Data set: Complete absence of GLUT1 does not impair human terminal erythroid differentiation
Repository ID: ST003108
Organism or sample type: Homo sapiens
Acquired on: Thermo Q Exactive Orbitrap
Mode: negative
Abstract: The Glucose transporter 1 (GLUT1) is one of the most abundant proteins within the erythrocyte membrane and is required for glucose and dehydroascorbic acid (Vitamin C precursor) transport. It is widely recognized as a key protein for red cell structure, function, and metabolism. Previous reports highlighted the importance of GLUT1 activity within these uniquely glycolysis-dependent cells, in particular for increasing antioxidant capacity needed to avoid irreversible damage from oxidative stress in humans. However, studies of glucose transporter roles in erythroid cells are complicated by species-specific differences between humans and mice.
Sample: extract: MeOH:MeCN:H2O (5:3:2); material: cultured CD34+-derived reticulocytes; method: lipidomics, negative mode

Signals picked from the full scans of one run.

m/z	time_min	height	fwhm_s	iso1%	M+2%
906.6598	3.49	5.5e5	4	62	-
395.3892	3.49	2.8e5	3	23	-
823.5813	3.49	2.7e5	3	65	-
869.6760	3.51	4.0e6	3	55	-
764.5598	3.51	2.7e5	4	61	-
872.6489	3.52	9.3e5	3	56	-
845.6328	3.52	4.2e5	3	-	-
895.6920	3.53	4.9e5	3	50	-
882.6592	3.54	5.8e5	4	51	16
779.5798	3.54	1.5e6	3	52	21
832.6435	3.54	2.5e5	3	53	-
908.6759	3.56	4.9e5	2	56	18
871.6917	3.56	1.2e6	3	52	15
874.6661	3.56	3.8e5	3	58	14
702.6034	3.57	4.8e5	3	45	-
705.5794	3.57	4.0e5	3	52	-
934.6919	3.57	2.7e5	2	60	-
704.6211	3.63	4.4e5	3	46	11
707.5956	3.63	3.7e5	3	47	12
701.5950	3.80	5.4e5	16	-	-
162.8416	4.28	2.8e5	51	-	-
163.8394	4.29	4.0e5	58	-	-
164.8387	4.29	2.7e5	50	-	-
411.1583	4.30	4.2e5	62	-	-
165.8365	4.30	4.1e5	58	-	-
435.2027	4.47	1.3e6	75	-	-
477.2497	4.55	3.7e5	74	30	6
436.2061	4.56	3.3e5	74	-	-
525.2498	4.62	2.9e5	74	-	-
225.9263	4.69	3.4e5	59	-	-
209.9486	4.71	3.5e6	48	12	14
170.8324	4.71	3.9e5	38	7	-
189.8608	4.72	2.9e5	64	-	-
240.9695	4.72	2.5e5	44	-	-
182.9294	4.72	2.4e5	47	12	47
243.8992	4.73	1.8e6	29	-	-
245.8947	4.73	6.8e5	29	4	14
216.8800	4.73	3.7e5	70	-	-
217.0027	4.73	1.8e6	5	6	1
201.0250	4.73	1.2e6	4	10	15
168.8354	4.73	3.4e5	4	-	-
172.8294	4.73	3.1e5	4	12	36
234.9757	4.74	1.5e6	33	5	38
158.9746	4.75	1.7e6	10	3	3
141.0158	4.76	2.6e6	9	5	1
200.8923	4.77	2.3e5	3	-	-
198.8967	4.78	3.8e5	3	-	-
276.8746	4.79	3.0e5	4	-	-
378.2417	4.80	2.9e5	6	21	-
